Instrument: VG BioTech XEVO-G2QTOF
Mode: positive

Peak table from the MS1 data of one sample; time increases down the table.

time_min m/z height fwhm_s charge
1.60 121.066 3.1e2 4 -
1.60 190.072 4.2e2 3 -
1.60 172.059 3.3e2 2 -
1.61 98.984 3.1e2 1 -
1.61 393.992 3.0e2 1 -
1.62 130.965 5.3e2 4 -
1.63 335.943 4.0e2 1 1
1.63 393.980 3.7e2 1 -
1.63 182.078 4.6e2 1 1
1.64 143.957 2.9e2 1 -
1.65 335.939 3.7e2 2 -
1.65 202.950 4.3e2 1 -
1.66 263.958 4.4e2 3 -
1.66 190.070 3.6e2 2 -
1.66 202.951 6.1e2 5 -
1.67 148.060 4.5e2 1 -
1.67 308.100 3.9e2 1 -
1.68 121.065 2.9e2 2 -
1.68 165.054 3.4e2 2 -
1.68 201.957 3.8e2 1 -
1.68 190.075 3.2e2 1 -
1.69 113.966 3.0e2 1 -
1.69 172.061 3.0e2 2 -
1.70 157.016 3.3e2 1 -
1.70 202.952 5.3e2 5 -
1.71 113.963 3.8e2 3 -
1.73 130.966 6.9e2 7 -
1.73 172.061 3.3e2 3 -
1.74 136.077 3.5e2 1 -
1.74 190.072 5.8e2 2 -
1.75 186.956 3.7e2 2 -
1.75 183.085 3.0e2 1 -
1.75 128.950 5.6e2 1 -
1.75 113.964 3.1e2 1 -
1.75 230.987 3.0e2 3 -
1.78 183.088 3.6e2 1 -
1.78 136.079 6.3e2 1 -
1.78 308.097 4.5e2 1 -
1.79 183.084 3.1e2 1 -
1.79 307.084 4.9e2 2 -
1.82 138.091 6.3e2 4 -
1.82 139.006 3.3e2 1 -
1.82 139.000 3.4e2 2 -
1.82 182.078 3.0e2 1 -
1.83 111.020 3.0e2 1 -
1.83 202.951 5.7e2 3 -
1.84 308.093 5.5e2 3 -
1.84 241.155 3.5e2 1 -
1.85 130.971 3.7e2 1 -
1.85 130.966 6.4e2 3 -
1.85 308.084 4.0e2 1 -
1.86 128.951 6.7e2 2 -
1.86 307.087 3.3e2 1 -
1.86 111.006 3.1e2 1 -
1.86 136.061 3.1e2 3 -
1.87 133.105 6.3e2 3 -
1.87 186.956 2.9e2 1 -
1.88 152.060 3.3e2 1 -
1.88 139.003 4.2e2 4 -
1.89 169.978 3.2e2 1 -
1.90 200.162 3.0e2 1 -
1.91 202.178 3.7e2 1 -
1.91 169.982 3.1e2 0 -
1.91 284.103 3.8e2 1 -
1.92 152.057 6.4e2 3 -
1.92 200.162 4.2e2 2 -
1.92 200.166 4.9e2 2 -
1.93 202.180 4.6e2 1 1
1.93 308.093 4.0e2 1 -
1.93 141.961 4.4e2 2 -
1.93 186.076 3.0e2 3 -
1.94 139.002 3.7e2 4 -
1.94 182.984 3.3e2 1 -
1.94 202.952 6.2e2 8 -
1.96 129.017 5.0e2 1 -
1.96 476.129 3.2e2 2 -
1.96 308.090 3.6e2 1 -
1.96 166.086 3.1e2 2 -
1.97 325.136 3.6e2 1 -
1.97 199.987 3.5e2 1 -
1.97 182.982 3.6e2 1 -
1.97 129.018 4.5e2 4 -
1.98 186.956 4.6e2 7 -
1.99 308.090 3.4e2 1 -
1.99 110.019 3.1e2 1 -
2.00 141.958 5.9e2 7 -
2.01 221.090 3.2e2 1 -
2.01 182.986 3.7e2 4 -
2.02 203.081 3.6e2 2 -
2.02 111.019 3.0e2 1 -
2.03 113.964 4.8e2 1 -
2.03 163.087 3.3e2 1 -
2.03 166.086 5.3e2 2 -
2.03 113.963 3.7e2 1 -
2.04 152.077 3.3e2 2 -
2.04 110.019 4.1e2 1 -
2.05 169.979 3.9e2 1 -
2.05 171.992 3.5e2 2 -
2.05 120.080 3.6e2 2 -
2.05 168.101 7.1e2 4 -
2.06 166.086 4.7e2 3 -
2.06 202.948 4.1e2 1 -
2.06 111.019 3.6e2 1 -
2.06 182.984 3.1e2 2 -
2.06 141.955 4.5e2 1 -
2.07 303.080 3.0e2 1 -
2.07 169.979 3.8e2 1 -
2.07 538.131 5.2e2 1 -
2.08 129.021 3.0e2 1 -
2.08 271.078 4.1e2 1 -
2.09 538.128 6.3e2 4 -
2.09 605.232 5.5e2 2 -
2.11 202.951 4.8e2 6 -
2.12 163.043 5.1e2 2 -
2.12 286.142 4.3e2 2 -
2.12 182.981 2.9e2 3 -
2.13 271.071 6.2e2 2 -
2.13 182.986 3.3e2 3 -
2.13 88.112 3.3e2 2 -
2.14 111.020 3.1e2 1 -
2.14 286.138 3.0e2 1 -
2.14 169.978 3.9e2 6 -
2.15 271.074 6.1e2 2 1
2.15 605.236 5.5e2 4 -
2.15 181.064 6.5e2 1 -
2.15 193.073 2.9e2 1 -
2.15 181.054 2.9e2 1 -
2.15 186.954 3.5e2 2 -
2.16 186.957 4.0e2 3 -
2.16 193.070 3.2e2 1 -
2.17 411.070 3.6e2 1 -
2.17 202.949 4.4e2 0 -
2.17 164.043 3.7e2 3 -
2.18 139.039 3.0e2 4 -
2.18 252.139 3.1e2 1 -
2.19 111.018 4.6e2 1 -
2.19 202.953 4.3e2 1 -
2.19 182.986 3.3e2 3 -
2.19 141.955 5.3e2 1 -
2.19 110.019 3.7e2 1 -
2.20 355.101 4.5e2 2 -
2.20 111.019 2.9e2 2 -
2.21 141.958 6.1e2 2 -
2.21 234.111 5.0e2 1 -
2.21 171.992 3.2e2 3 -
2.22 123.044 4.9e2 2 -
2.23 138.053 2.9e2 1 -
2.23 186.952 4.1e2 2 -
2.23 141.961 2.9e2 1 -
2.24 193.068 4.8e2 1 -
2.25 252.143 5.6e2 1 -
2.25 202.953 3.3e2 1 -
2.25 138.056 4.1e2 1 -
2.26 202.949 4.6e2 2 -
2.26 193.070 3.1e2 2 -
2.26 192.063 3.8e2 1 -
2.27 209.092 5.3e2 2 -
2.27 192.067 5.2e2 1 -
2.27 103.054 5.0e2 2 -
2.27 186.957 4.4e2 6 -
2.27 141.957 4.5e2 3 -
2.27 202.953 3.3e2 2 -
2.29 121.065 3.7e2 1 -
2.29 237.085 3.9e2 1 -
2.29 168.091 3.7e2 1 -
2.30 135.068 3.9e2 2 -
2.30 110.021 3.3e2 2 -
2.31 237.089 6.7e2 2 -
2.31 171.994 3.3e2 2 -
2.31 158.072 3.5e2 1 -
2.32 202.950 5.4e2 1 -
2.33 128.951 6.6e2 4 -
2.34 251.140 4.6e2 3 -
2.35 186.953 4.1e2 1 -
2.35 202.951 3.7e2 3 -
2.35 111.018 3.6e2 1 -
2.36 251.138 4.6e2 2 -
2.38 166.089 5.8e2 1 -
2.38 128.948 4.0e2 1 -
2.38 129.018 3.2e2 1 -
2.39 279.137 3.5e2 2 -
2.40 221.124 6.4e2 1 -
2.40 182.984 2.9e2 3 -
2.40 202.114 4.3e2 1 -
2.41 184.096 4.0e2 1 -
2.41 202.955 4.3e2 3 -
2.42 169.977 5.7e2 1 -
2.42 171.995 3.7e2 2 -
2.42 158.080 4.2e2 1 -
2.43 221.126 5.9e2 2 -
2.43 169.981 3.6e2 1 -
2.43 234.113 5.4e2 1 -
2.43 163.039 5.0e2 3 -
2.43 253.144 3.0e2 1 -
2.43 128.950 6.0e2 4 -
2.43 169.974 3.7e2 3 -
2.43 182.982 3.2e2 1 -
2.44 203.139 4.5e2 1 -
2.44 171.992 2.9e2 1 -
2.44 250.132 3.2e2 2 -
